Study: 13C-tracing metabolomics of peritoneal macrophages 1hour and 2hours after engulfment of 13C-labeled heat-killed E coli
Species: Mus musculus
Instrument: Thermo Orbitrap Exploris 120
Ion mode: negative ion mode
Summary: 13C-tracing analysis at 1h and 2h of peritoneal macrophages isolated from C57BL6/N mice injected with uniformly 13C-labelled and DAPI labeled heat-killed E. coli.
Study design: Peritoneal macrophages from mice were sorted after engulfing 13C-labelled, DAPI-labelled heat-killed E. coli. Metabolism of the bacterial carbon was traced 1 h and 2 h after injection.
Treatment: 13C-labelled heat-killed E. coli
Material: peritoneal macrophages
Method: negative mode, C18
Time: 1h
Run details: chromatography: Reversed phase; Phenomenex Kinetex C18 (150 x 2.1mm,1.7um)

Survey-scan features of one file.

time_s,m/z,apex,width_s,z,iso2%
1,145.963,1.3e6,1,-,-
3,145.963,1.3e6,2,-,-
4,116.929,1.9e6,2,-,-
5,234.976,7.8e5,5,-,-
6,116.929,1.8e6,4,-,-
6,145.963,1.2e6,2,-,-
9,116.929,1.9e6,4,-,-
9,234.976,7.6e5,6,-,-
12,145.963,1.3e6,5,-,-
13,116.929,1.8e6,2,-,-
14,234.976,7.7e5,2,-,-
15,202.079,1.2e6,8,-,-
16,234.976,7.2e5,1,-,-
17,116.929,1.8e6,2,-,-
18,116.929,1.8e6,1,-,-
18,145.963,1.3e6,2,-,-
18,116.929,1.8e6,1,-,-
21,145.963,1.3e6,2,-,-
22,116.929,1.7e6,2,-,-
22,234.976,7.3e5,1,-,-
22,145.963,1.3e6,4,-,-
23,116.929,1.8e6,4,-,-
23,145.963,1.2e6,3,-,-
24,234.976,7.5e5,3,-,-
28,116.929,1.9e6,1,-,-
28,234.976,7.6e5,3,-,-
29,234.976,7.6e5,1,-,-
30,116.929,2.0e6,2,-,-
30,164.010,7.9e5,2,-,-
30,191.019,9.0e5,1,-,-
31,347.003,2.8e7,2,-,-
31,348.998,1.1e7,2,1,13
31,345.003,3.0e6,2,1,-
31,172.998,2.2e6,2,-,-
31,344.005,1.4e6,1,-,-
31,173.995,7.9e5,1,-,-
31,695.013,7.1e5,1,1,88
31,348.001,9.5e6,3,1,11
31,639.094,4.2e6,2,1,40
31,677.041,1.9e6,2,1,39
